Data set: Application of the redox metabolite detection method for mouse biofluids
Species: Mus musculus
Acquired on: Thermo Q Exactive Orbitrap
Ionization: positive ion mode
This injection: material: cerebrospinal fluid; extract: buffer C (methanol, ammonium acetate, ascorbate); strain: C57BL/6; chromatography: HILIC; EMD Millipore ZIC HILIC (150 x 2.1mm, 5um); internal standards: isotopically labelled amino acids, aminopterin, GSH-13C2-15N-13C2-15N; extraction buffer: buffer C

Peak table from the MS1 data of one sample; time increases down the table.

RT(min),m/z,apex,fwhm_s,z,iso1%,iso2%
13.22,164.920,2.2e4,57,-,-,-
13.22,252.159,2.0e4,11,-,-,-
13.22,177.112,1.9e4,18,-,-,-
13.22,539.163,1.7e4,13,-,-,-
13.26,125.038,2.7e4,9,-,-,-
13.26,234.982,2.5e4,22,-,-,-
13.26,576.409,2.2e4,22,-,-,-
13.26,760.217,2.1e4,24,-,-,-
13.26,181.122,2.0e4,22,-,-,-
13.26,168.138,2.0e4,15,-,-,-
13.26,154.086,1.9e4,15,-,-,-
13.26,137.060,1.8e4,9,-,-,-
13.26,155.081,1.7e4,15,-,-,-
13.29,111.092,2.7e4,59,-,-,-
13.29,759.219,2.6e4,24,-,-,-
13.29,352.921,2.5e4,13,-,-,-
13.29,203.183,2.0e4,35,-,-,-
13.29,213.185,1.9e4,35,-,-,-
13.29,240.142,1.7e4,13,-,-,-
13.33,203.955,4.5e4,246,-,-,-
13.33,214.032,2.6e4,33,-,-,-
13.33,403.305,2.0e4,39,-,-,-
13.33,220.919,2.0e4,35,-,-,-
13.33,405.299,1.9e4,26,-,-,-
13.33,101.071,1.9e4,9,-,-,-
13.37,685.201,2.6e4,72,-,-,-
13.37,203.143,2.5e4,53,-,-,-
13.37,118.086,2.4e4,44,-,-,-
13.37,219.983,2.1e4,18,-,-,-
13.37,90.091,2.0e4,31,-,-,-
13.37,452.880,1.8e4,31,-,-,-
13.37,223.096,1.7e4,22,-,-,-
13.40,161.128,6.8e4,22,-,-,-
13.40,98.984,3.0e4,9,-,-,-
13.40,311.944,2.4e4,28,-,-,-
13.40,138.091,2.2e4,18,-,-,-
13.40,137.071,2.0e4,15,-,-,-
13.44,102.091,2.6e4,99,-,-,-
13.44,156.138,2.6e4,53,-,-,-
13.44,332.005,2.2e4,15,-,-,-
13.44,120.024,2.1e4,48,-,-,-
13.44,149.071,2.0e4,33,-,-,-
13.44,476.198,1.7e4,11,-,-,-
13.48,251.070,2.1e4,9,-,-,-
13.48,87.044,2.0e4,35,-,-,-
13.48,166.107,1.8e4,20,-,-,-
13.48,250.050,1.8e4,11,-,-,-
13.48,143.082,1.7e4,9,-,-,-
13.48,239.128,1.7e4,13,-,-,-
13.51,369.053,7.3e4,20,-,-,-
13.51,391.035,4.9e4,15,-,-,-
13.51,576.409,2.9e4,18,-,-,-
13.51,121.040,2.4e4,39,-,-,-
13.51,280.162,2.2e4,39,-,-,-
13.51,121.101,1.8e4,18,-,-,-
13.55,137.984,4.3e4,273,-,-,-
13.55,98.984,4.0e4,34,-,-,-
13.55,214.180,2.2e4,37,-,-,-
13.55,200.173,2.0e4,18,-,-,-
13.55,164.136,2.0e4,15,-,-,-
13.58,416.373,2.6e4,55,-,-,-
13.58,109.101,2.2e4,18,-,-,-
13.58,252.159,1.7e4,62,-,-,-
13.62,572.487,2.4e4,22,-,-,-
13.62,136.076,2.1e4,18,-,-,-
13.62,116.053,1.7e4,28,-,-,-
13.66,124.041,2.9e4,114,-,-,-
13.66,493.350,2.8e4,11,-,-,-
13.66,204.087,2.7e4,33,-,-,-
13.66,545.460,2.7e4,46,-,-,-
13.66,165.087,2.6e4,26,-,-,-
13.66,173.154,2.4e4,22,-,-,-
13.66,360.362,2.4e4,9,-,-,-
13.66,230.027,2.1e4,9,-,-,-
13.66,170.117,2.1e4,13,-,-,-
13.66,438.378,2.0e4,13,-,-,-
13.66,327.077,2.0e4,39,-,-,-
13.66,409.182,1.8e4,26,-,-,-
13.66,151.075,1.8e4,20,-,-,-
13.66,183.138,1.8e4,13,-,-,-
13.66,148.025,1.8e4,74,-,-,-
13.66,163.112,1.8e4,9,-,-,-
13.66,244.190,1.7e4,13,-,-,-
13.69,112.039,2.2e4,11,-,-,-
13.69,241.154,2.1e4,20,-,-,-
13.69,251.070,1.9e4,13,-,-,-
13.69,84.044,1.9e4,18,-,-,-
13.69,126.091,1.7e4,18,-,-,-
13.69,99.055,1.7e4,13,-,-,-
13.73,188.129,2.4e4,15,-,-,-
13.73,175.112,2.4e4,9,-,-,-
13.73,166.097,1.8e4,22,-,-,-
13.73,344.892,1.8e4,15,-,-,-
13.77,158.173,3.2e4,50,-,-,-
13.77,557.246,2.9e4,51,-,-,-
13.77,118.068,2.3e4,11,-,-,-
13.77,521.381,2.3e4,20,-,-,-
13.77,159.065,2.1e4,35,-,-,-
13.77,422.866,2.0e4,20,-,-,-
13.77,79.021,2.0e4,26,-,-,-
13.77,140.118,1.9e4,9,-,-,-
13.77,196.133,1.7e4,18,-,-,-
13.77,760.219,1.6e4,9,-,-,-
13.80,173.165,2.0e4,15,-,-,-
13.80,120.089,1.8e4,42,-,-,-
13.80,128.071,1.8e4,28,-,-,-
13.84,304.899,2.4e4,130,-,-,-
13.84,332.999,1.9e4,9,-,-,-
13.88,120.972,4.7e4,278,-,-,-
13.88,304.936,1.7e4,15,-,-,-
13.91,366.066,2.0e4,9,-,-,-
13.91,170.117,1.8e4,9,-,-,-
13.95,122.096,2.3e4,37,-,-,-
13.95,362.898,1.9e4,25,-,-,-
13.95,318.900,1.7e4,9,-,-,-
13.99,225.196,2.0e4,30,-,-,-
13.99,100.039,1.8e4,39,-,-,-
13.99,164.920,1.8e4,12,-,-,-
14.02,380.241,3.0e4,55,-,-,-
14.02,488.357,2.3e4,108,-,-,-
14.02,322.295,1.9e4,49,-,-,-
14.02,240.142,1.7e4,72,-,-,-
14.05,403.305,2.5e4,86,-,-,-
14.05,187.096,2.1e4,15,-,-,-
14.05,832.238,2.1e4,124,-,-,-
14.05,221.074,1.9e4,49,-,-,-
14.05,214.032,1.9e4,18,-,-,-
14.07,129.102,4.3e4,20,-,-,-
14.07,203.103,3.8e4,9,-,-,-
14.07,266.078,3.0e4,19,-,-,-
14.07,155.081,2.3e4,133,-,-,-
14.07,180.044,2.3e4,64,-,-,-
14.07,212.164,2.0e4,23,-,-,-
14.07,191.103,1.8e4,17,-,-,-
14.07,124.076,1.7e4,23,-,-,-
14.07,136.076,1.7e4,22,-,-,-
14.10,169.095,7.8e4,21,-,-,-
14.10,167.107,3.8e4,262,-,-,-
14.10,267.112,2.9e4,14,-,-,-
14.10,297.040,2.6e4,17,-,-,-
14.10,225.052,2.2e4,20,-,-,-
14.10,204.087,2.1e4,106,-,-,-
14.10,265.044,1.9e4,13,-,-,-
14.10,278.268,1.8e4,47,-,-,-
14.12,154.124,3.8e4,17,-,-,-
14.12,177.109,3.0e4,22,-,-,-
14.12,84.081,2.9e4,25,-,-,-
14.12,226.086,2.6e4,21,-,-,-
14.12,239.083,2.3e4,17,-,-,-
14.12,144.102,1.8e4,27,-,-,-
14.15,231.069,5.2e4,23,-,-,-
14.15,214.180,2.6e4,11,-,-,-
14.15,118.050,2.2e4,35,-,-,-
14.15,249.067,1.9e4,17,-,-,-
14.17,199.091,5.1e4,20,-,-,-
14.17,209.074,2.7e4,19,-,-,-
14.17,125.037,2.5e4,20,-,-,-
14.17,363.046,2.0e4,18,-,-,-
14.20,139.018,1.1e5,20,-,-,-
14.20,207.074,2.5e4,29,-,-,-
14.20,572.487,2.3e4,46,-,-,-
14.20,157.086,2.2e4,68,-,-,-
14.20,251.135,2.0e4,12,-,-,-
14.22,137.071,3.1e4,74,-,-,-
14.22,304.936,1.7e4,24,-,-,-
14.25,246.181,8.0e4,21,-,-,-
14.25,194.154,2.0e4,18,-,-,-
14.27,125.038,2.7e4,18,-,-,-
14.27,124.041,2.3e4,303,-,-,-
14.27,159.065,2.3e4,24,-,-,-
14.27,170.117,1.9e4,33,-,-,-
14.27,225.071,1.8e4,41,-,-,-
14.27,195.138,1.8e4,47,-,-,-
14.27,193.002,1.8e4,30,-,-,-
14.27,197.117,1.7e4,33,-,-,-
14.32,242.985,3.4e4,30,-,-,-
14.32,266.914,3.0e4,142,-,-,-
14.35,268.104,3.1e4,32,-,-,-
14.35,759.219,2.8e4,154,-,-,-
14.35,84.044,2.2e4,35,-,-,-
14.35,435.300,1.9e4,35,-,-,-
14.35,165.091,1.8e4,17,-,-,-
14.35,199.133,1.7e4,32,-,-,-
14.37,179.064,3.5e4,141,-,-,-
14.37,114.066,2.0e4,15,-,-,-
14.37,116.016,1.8e4,38,-,-,-
14.37,235.154,1.7e4,38,-,-,-
14.40,166.097,2.3e4,42,-,-,-
14.40,200.201,1.9e4,69,-,-,-
14.40,220.198,1.7e4,48,-,-,-
14.40,171.959,1.7e4,35,-,-,-
14.42,159.157,1.9e4,26,-,-,-
14.42,448.349,1.8e4,38,-,-,-
14.45,187.096,2.0e4,35,-,-,-
14.48,476.394,2.1e4,65,-,-,-
14.48,275.164,2.0e4,55,-,-,-
14.50,241.154,3.0e4,75,-,-,-
14.50,760.218,2.3e4,181,-,-,-
14.50,183.149,2.1e4,18,-,-,-
14.50,173.117,2.0e4,41,-,-,-
14.50,116.002,1.8e4,57,-,-,-
14.50,166.064,1.7e4,30,-,-,-
14.50,96.044,1.7e4,12,-,-,-
14.50,521.381,1.7e4,11,-,-,-
14.50,154.948,1.7e4,30,-,-,-
14.53,170.925,2.1e4,26,-,-,-
14.53,114.055,1.9e4,23,-,-,-
14.55,240.096,1.7e4,20,-,-,-
14.58,74.097,3.4e4,17,-,-,-
14.58,98.984,3.2e4,9,-,-,-
14.58,550.216,1.9e4,77,-,-,-
14.60,175.111,2.8e4,29,-,-,-
14.60,189.148,2.6e4,276,-,-,-
14.60,346.981,2.2e4,24,-,-,-
14.60,405.299,2.1e4,53,-,-,-
14.60,137.132,1.9e4,9,-,-,-
14.60,218.936,1.7e4,30,-,-,-
14.63,685.201,3.1e4,101,-,-,-
14.63,250.891,2.6e4,53,-,-,-
14.63,200.172,2.3e4,49,-,-,-
14.63,221.138,2.0e4,42,-,-,-
14.63,251.978,2.0e4,23,-,-,-
14.65,125.038,3.4e4,17,-,-,-
14.65,183.138,2.2e4,64,-,-,-
14.65,138.104,1.9e4,15,-,-,-
14.65,154.050,1.7e4,30,-,-,-
14.68,158.092,2.9e4,29,-,-,-
14.68,120.065,1.8e4,58,-,-,-
14.70,114.066,5.2e4,11,-,-,-
14.70,166.071,3.6e4,9,-,-,-
14.70,231.097,2.8e4,27,-,-,-
14.70,195.076,2.6e4,11,-,-,-
14.70,492.404,2.4e4,102,-,-,-
14.70,141.066,2.4e4,59,-,-,-
14.70,227.200,2.2e4,174,-,-,-
14.73,249.108,6.7e4,14,-,-,-
14.73,176.116,5.2e4,23,-,-,-
14.73,322.295,2.2e4,44,-,-,-
14.73,163.112,2.0e4,97,-,-,-
14.73,157.097,1.9e4,8,-,-,-
14.73,400.856,1.8e4,17,-,-,-
14.73,154.123,1.7e4,15,-,-,-
14.75,162.929,1.0e5,405,-,-,-
14.75,177.039,8.7e4,11,-,-,-
14.75,147.076,7.1e4,24,-,-,-
14.75,197.101,7.0e4,23,-,-,-
14.75,203.102,6.9e4,18,-,-,-
14.75,244.932,4.3e4,127,-,-,-
14.75,185.118,3.8e4,17,-,-,-
14.75,180.087,3.7e4,33,-,-,-
14.75,173.092,3.4e4,18,-,-,-
14.75,532.384,2.8e4,71,-,-,-
14.75,342.139,2.7e4,18,-,-,-
14.75,112.039,2.3e4,44,-,-,-
14.75,201.087,2.2e4,18,-,-,-
14.75,141.018,2.2e4,8,-,-,-
14.75,182.024,2.2e4,45,-,-,-
14.75,84.044,2.0e4,11,-,-,-
14.75,153.066,2.0e4,41,-,-,-
14.75,124.112,1.8e4,29,-,-,-
14.75,235.154,1.7e4,35,-,-,-
14.78,207.109,6.5e4,23,-,-,-
14.78,130.097,3.2e4,18,-,-,-
14.78,125.107,2.7e4,63,-,-,-
14.78,219.083,2.4e4,24,-,-,-
14.78,122.084,2.1e4,27,-,-,-
14.78,144.102,2.0e4,38,-,-,-
14.78,159.065,1.9e4,21,-,-,-
14.78,121.101,1.8e4,50,-,-,-
14.80,175.112,4.2e4,15,-,-,-
14.80,130.933,3.6e4,237,-,-,-
14.80,229.091,3.4e4,18,-,-,-
14.80,140.959,3.2e4,118,-,-,-
14.80,245.113,2.8e4,17,-,-,-
14.80,172.097,2.6e4,148,-,-,-
14.80,99.055,2.4e4,29,-,-,-
14.80,545.460,2.3e4,32,-,-,-
14.80,175.127,2.2e4,20,-,-,-
14.80,203.143,2.1e4,115,-,-,-
14.80,116.053,2.0e4,121,-,-,-
14.80,468.389,1.7e4,32,-,-,-
14.80,415.211,1.7e4,53,-,-,-
14.80,314.146,1.7e4,57,-,-,-
14.83,252.159,1.9e4,36,-,-,-
14.83,91.054,1.8e4,53,-,-,-
14.83,225.071,1.8e4,9,-,-,-
14.83,151.075,1.7e4,47,-,-,-
14.85,139.018,1.1e5,14,-,-,-
14.85,184.130,5.6e4,24,-,-,-
14.85,149.071,2.7e4,91,-,-,-
14.85,244.190,2.4e4,125,-,-,-
14.85,317.149,2.3e4,9,-,-,-
14.88,274.910,5.2e4,91,-,-,-
14.88,203.223,3.7e4,60,-,-,-
14.88,185.118,3.7e4,24,-,-,-
14.88,489.397,2.8e4,88,-,-,-
14.88,168.138,2.5e4,59,-,-,-
14.88,178.123,2.4e4,74,-,-,-
14.88,129.066,2.4e4,99,-,-,-
14.88,198.112,2.4e4,74,-,-,-
14.88,438.378,2.3e4,29,-,-,-
14.88,350.326,2.2e4,29,-,-,-
14.88,187.133,2.1e4,305,-,-,-
14.88,340.267,2.1e4,30,-,-,-
14.88,173.165,2.1e4,39,-,-,-
14.88,482.404,2.0e4,56,-,-,-
14.88,212.986,1.9e4,9,-,-,-
14.88,409.183,1.9e4,15,-,-,-
14.88,312.167,1.9e4,26,-,-,-
14.88,152.071,1.9e4,33,-,-,-
14.88,408.272,1.7e4,15,-,-,-
14.90,664.461,2.9e4,18,-,-,-
14.90,183.149,2.8e4,41,-,-,-
14.90,116.071,2.5e4,38,-,-,-
14.90,190.050,2.5e4,80,-,-,-
14.90,131.162,2.5e4,85,-,-,-
14.90,476.198,1.8e4,23,-,-,-
14.90,362.210,1.7e4,8,-,-,-
14.93,155.118,2.5e4,91,-,-,-
14.93,102.013,2.4e4,66,-,-,-
14.93,127.087,2.3e4,45,-,-,-
14.93,140.118,2.0e4,98,-,-,-
14.93,204.123,1.8e4,14,-,-,-
14.93,107.085,1.8e4,14,-,-,-
14.95,304.936,2.2e4,121,-,-,-
14.95,125.037,2.0e4,27,-,-,-
14.95,247.226,2.0e4,114,-,-,-
14.95,405.299,1.7e4,24,-,-,-
14.98,173.153,3.2e4,29,-,-,-
14.98,195.974,2.5e4,297,-,-,-
14.98,154.086,2.5e4,151,-,-,-
14.98,156.102,2.4e4,65,-,-,-
14.98,326.146,1.9e4,69,-,-,-
14.98,212.164,1.8e4,87,-,-,-
15.00,98.984,3.8e4,35,-,-,-
15.00,151.075,2.3e4,247,-,-,-
15.00,158.118,2.1e4,32,-,-,-
15.00,127.050,2.0e4,87,-,-,-
15.03,225.196,2.3e4,35,-,-,-
15.03,136.112,1.8e4,11,-,-,-
15.05,121.101,2.3e4,199,-,-,-
15.05,116.016,2.0e4,32,-,-,-
15.05,84.044,1.9e4,92,-,-,-
15.08,150.091,2.2e4,50,-,-,-
15.08,217.180,2.0e4,102,-,-,-
15.08,173.117,2.0e4,143,-,-,-
15.10,166.097,2.6e4,57,-,-,-
15.10,327.077,2.3e4,134,-,-,-
15.13,169.133,3.2e4,8,-,-,-
15.13,214.180,2.2e4,27,-,-,-
15.13,145.170,2.0e4,33,-,-,-
15.13,137.025,2.0e4,38,-,-,-
15.13,117.102,2.0e4,78,-,-,-
15.13,125.060,2.0e4,44,-,-,-
15.13,557.245,1.9e4,11,-,-,-
15.13,121.086,1.9e4,112,-,-,-
15.13,316.188,1.8e4,20,-,-,-
15.13,218.936,1.7e4,17,-,-,-
15.13,343.895,1.7e4,9,-,-,-
15.15,218.895,2.8e4,136,-,-,-
15.18,202.933,1.9e4,44,-,-,-
15.23,448.349,2.4e4,18,-,-,-
15.25,260.912,2.1e4,84,-,-,-
15.28,139.018,1.1e5,20,-,-,-
15.28,413.884,1.9e4,15,-,-,-
15.28,156.102,1.7e4,36,-,-,-
15.33,164.920,1.8e4,63,-,-,-
15.35,184.920,1.7e4,29,-,-,-
15.38,189.135,2.0e4,21,-,-,-
15.38,205.143,1.9e4,14,-,-,-
15.38,166.046,1.7e4,26,-,-,-
15.43,98.984,3.6e4,32,-,-,-
15.43,251.046,2.6e4,60,-,-,-
15.43,182.009,1.8e4,139,-,-,-
15.46,125.038,2.7e4,30,-,-,-
15.46,155.982,1.8e4,33,-,-,-
15.46,116.071,1.8e4,30,-,-,-
15.46,211.952,1.7e4,51,-,-,-
15.48,438.378,2.4e4,20,-,-,-
15.48,218.936,2.1e4,21,-,-,-
15.48,172.141,1.9e4,18,-,-,-
15.51,197.008,2.8e4,189,-,-,-
15.51,188.129,2.8e4,100,-,-,-
15.51,150.128,2.5e4,71,-,-,-
15.51,535.264,1.9e4,38,-,-,-
15.53,100.024,3.6e4,226,-,-,-
15.53,145.170,2.0e4,9,-,-,-
15.53,275.978,1.9e4,68,-,-,-
15.53,144.102,1.8e4,15,-,-,-
15.56,221.074,2.1e4,35,-,-,-
15.58,278.268,2.3e4,54,-,-,-
15.58,476.197,2.0e4,35,-,-,-
15.58,199.133,1.9e4,9,-,-,-
15.58,136.112,1.8e4,15,-,-,-
15.58,165.091,1.7e4,29,-,-,-
15.61,183.101,2.6e4,50,-,-,-
15.66,580.322,2.0e4,27,-,-,-
15.66,214.032,1.9e4,36,-,-,-
15.68,182.024,1.8e4,66,-,-,-
15.68,221.138,1.8e4,20,-,-,-
